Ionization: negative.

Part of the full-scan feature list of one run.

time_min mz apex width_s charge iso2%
6.88 206.979 2.9e1 5 - -
6.88 165.984 3.5e1 7 - -
6.89 150.007 4.0e1 7 - -
6.89 144.926 1.7e1 3 - -
6.89 134.994 1.5e1 7 - -
6.89 183.019 1.4e1 3 - -
6.90 137.013 4.4e1 12 - -
6.90 535.317 8.1e0 2 - -
6.91 134.013 1.7e1 5 - -
6.93 100.935 2.3e1 14 - -
6.93 677.130 1.0e1 5 - -
6.94 102.949 2.8e1 5 - -
6.94 183.018 1.6e1 4 - -
6.96 545.320 5.8e0 5 - -
6.97 199.868 7.1e0 4 - -
6.98 174.878 1.5e1 6 - -
6.99 162.988 2.0e1 3 - -
6.99 262.863 1.9e1 3 - -
6.99 145.935 1.9e1 8 - -
6.99 101.937 9.1e0 7 - -
6.99 125.877 7.1e0 4 - -
7.00 137.012 4.8e1 12 - -
7.01 103.926 1.4e1 6 - -
7.01 469.777 7.1e0 4 - -
7.02 146.941 2.1e1 4 - -
7.04 162.984 2.3e1 6 - -
7.04 101.942 9.1e0 5 - -
7.04 171.937 8.1e0 5 - -
7.05 102.952 3.1e1 12 - -
7.05 151.929 6.5e0 5 - -
7.07 183.017 1.3e1 4 - -
7.08 206.979 2.7e1 5 - -
7.09 117.932 2.4e1 35 - -
7.09 187.851 8.1e0 3 - -
7.09 172.868 7.1e0 6 - -
7.09 180.906 5.8e0 3 - -
7.10 218.874 1.4e1 6 - -
7.11 165.905 5.1e0 6 - -
7.12 125.935 1.4e1 11 - -
7.15 378.773 5.1e0 2 - -
7.15 217.867 1.0e1 6 - -
7.16 145.934 1.8e1 7 - -
7.17 147.895 6.1e0 3 - -
7.19 102.951 2.9e1 9 - -
7.19 178.982 1.3e1 3 - -
7.19 118.992 9.5e0 3 - -
7.20 162.989 1.7e1 8 - -
7.20 127.873 7.6e0 6 - -
7.20 137.010 3.3e1 3 - -
7.20 128.936 5.1e0 4 - -
7.24 114.939 1.3e1 9 - -
7.24 217.858 7.1e0 3 - -
7.25 144.923 1.7e1 4 - -
7.26 145.930 1.8e1 6 - -
7.27 100.932 2.2e1 6 - -
7.27 146.944 2.0e1 18 - -
7.27 173.874 1.8e1 16 - -
7.29 134.991 1.4e1 12 - -
7.29 187.980 7.1e0 5 - -
7.31 103.923 1.8e1 12 - -
7.32 118.997 8.1e0 11 - -
7.33 134.898 9.4e0 7 - -
7.33 118.932 7.1e0 8 - -
7.35 242.182 5.7e1 4 1 -
7.35 291.187 6.1e0 5 - -
7.37 103.924 1.9e1 16 - -
7.37 114.936 1.1e1 6 - -
7.39 144.927 2.4e1 11 - -
7.39 135.909 8.7e0 4 - -
7.40 100.937 2.6e1 17 - -
7.40 190.931 1.5e1 3 - -
7.42 134.986 1.6e1 3 - -
7.43 178.982 1.5e1 3 - -
7.43 114.933 7.6e0 4 - -
7.44 183.017 1.6e1 6 - -
7.45 137.012 4.6e1 82 - -
7.45 144.930 1.9e1 8 - -
7.45 162.982 1.3e1 4 - -
7.46 119.919 6.5e0 3 - -
7.48 125.929 1.4e1 6 - -
7.48 101.936 1.1e1 4 - -
7.48 218.871 1.0e1 4 - -
7.48 272.792 6.1e0 6 - -
7.49 187.860 1.2e1 3 - -
7.49 169.879 6.1e0 6 - -
7.51 154.943 6.1e0 7 - -
7.52 101.943 1.3e1 6 - -
7.53 173.872 1.4e1 5 - -
7.54 146.947 1.4e1 7 - -
7.54 154.943 6.1e0 7 - -
7.55 218.871 1.2e1 5 - -
7.55 178.983 1.1e1 3 - -
7.58 576.092 1.6e1 10 - -
7.58 209.090 9.0e0 6 - -
7.58 112.987 8.1e0 11 - -
7.59 263.879 7.1e0 4 - -
7.61 162.985 1.8e1 10 - -
7.62 134.991 1.8e1 12 - -
7.63 117.932 2.9e1 17 - -
7.63 144.928 1.9e1 6 - -
7.64 135.902 6.1e0 5 - -
7.64 125.931 1.6e1 11 - -
7.66 103.922 2.0e1 5 - -
7.66 143.113 1.1e1 3 - -
7.68 206.978 4.3e1 32 - -
7.68 125.935 1.6e1 5 - -
7.69 102.951 3.5e1 23 - -
7.69 218.868 2.0e1 5 - -
7.69 178.982 1.3e1 6 - -
7.69 118.930 1.0e1 4 - -
7.70 101.934 1.1e1 8 - -
7.70 112.988 8.1e0 4 - -
7.70 145.935 2.3e1 20 - -
7.70 173.876 2.0e1 10 - -
7.73 146.940 1.4e1 5 - -
7.74 144.921 2.1e1 4 - -
7.75 178.979 8.1e0 6 - -
7.75 101.938 1.3e1 4 - -
7.75 135.905 1.0e1 2 - -
7.76 272.793 7.6e0 3 - -
7.78 174.882 1.6e1 10 - -
7.78 217.866 8.1e0 4 - -
7.78 469.782 7.1e0 7 - -
7.78 425.230 6.1e0 8 - -
7.81 563.126 1.6e1 5 - -
7.81 162.984 1.6e1 2 - -
7.82 118.930 1.0e1 3 - -
7.82 677.100 7.0e0 3 - -
7.83 103.923 2.1e1 34 - -
7.83 114.940 1.0e1 7 - -
7.83 127.943 6.1e0 6 - -
7.84 101.938 1.5e1 3 - -
7.86 476.114 7.1e0 5 - -
7.86 135.908 8.7e0 4 - -
7.87 562.113 2.8e1 2 - -
7.87 187.854 9.9e0 5 - -
7.87 565.100 6.1e0 3 - -
7.90 144.925 2.3e1 6 - -
7.90 262.866 1.7e1 7 - -
7.90 178.983 1.0e1 7 - -
7.90 272.790 9.1e0 6 - -
7.91 125.931 2.1e1 15 - -
7.91 145.932 1.8e1 7 - -
7.91 634.045 9.4e0 4 - -
7.92 162.986 1.8e1 9 - -
7.92 190.927 1.0e1 5 - -
7.92 118.998 1.2e1 5 - -
7.93 154.938 6.1e0 3 - -
7.94 112.986 1.1e1 9 - -
7.95 125.876 9.1e0 13 - -
7.97 118.993 6.6e0 5 - -
7.97 183.019 1.2e1 13 - -
7.98 145.933 1.9e1 5 - -
7.98 134.992 1.6e1 5 - -
8.00 475.127 6.1e0 3 - -
8.01 178.983 1.2e1 15 - -
8.01 101.946 1.0e1 7 - -
8.02 517.098 2.2e1 4 - -
8.02 154.945 7.1e0 5 - -
8.03 534.114 2.2e1 4 - -
8.05 146.939 2.2e1 17 - -
8.05 101.940 8.3e0 4 - -
8.06 172.867 1.1e1 9 - -
8.06 118.996 9.8e0 4 - -
8.07 112.989 1.1e1 3 - -
8.08 173.879 2.1e1 3 - -
8.08 125.932 2.0e1 12 - -
8.08 378.774 5.1e0 3 - -
8.08 262.863 1.3e1 4 - -
8.09 206.977 3.3e1 19 - -
8.10 134.899 1.4e1 10 - -
8.12 217.865 8.7e0 5 - -
8.13 117.930 2.5e1 9 - -
8.13 142.937 6.1e0 5 - -
8.13 154.934 6.1e0 3 - -
8.14 144.928 2.5e1 13 - -
8.14 145.933 1.9e1 17 - -
8.14 162.984 1.9e1 4 - -
8.15 100.936 3.3e1 33 - -
8.15 114.933 1.1e1 6 - -
8.15 118.938 1.0e1 3 - -
8.15 135.897 9.1e0 6 - -
8.17 102.952 3.5e1 21 - -
8.19 101.944 1.1e1 4 - -
8.21 112.990 7.5e0 6 - -
8.21 165.912 6.4e0 5 - -
8.22 511.264 1.7e1 6 - -
8.22 517.095 1.1e1 4 - -
8.23 173.878 1.6e1 4 - -
8.25 206.981 2.5e1 4 - -
8.25 564.113 1.1e1 4 - -
8.25 517.111 7.1e0 5 - -
8.27 134.995 1.2e1 5 - -
8.29 117.934 2.7e1 4 - -
8.29 162.988 1.9e1 7 - -
8.29 103.927 1.8e1 6 - -
8.29 134.896 1.0e1 7 - -
8.30 199.861 1.3e1 5 - -
8.30 146.939 2.4e1 5 - -
8.30 352.862 1.1e1 9 - -
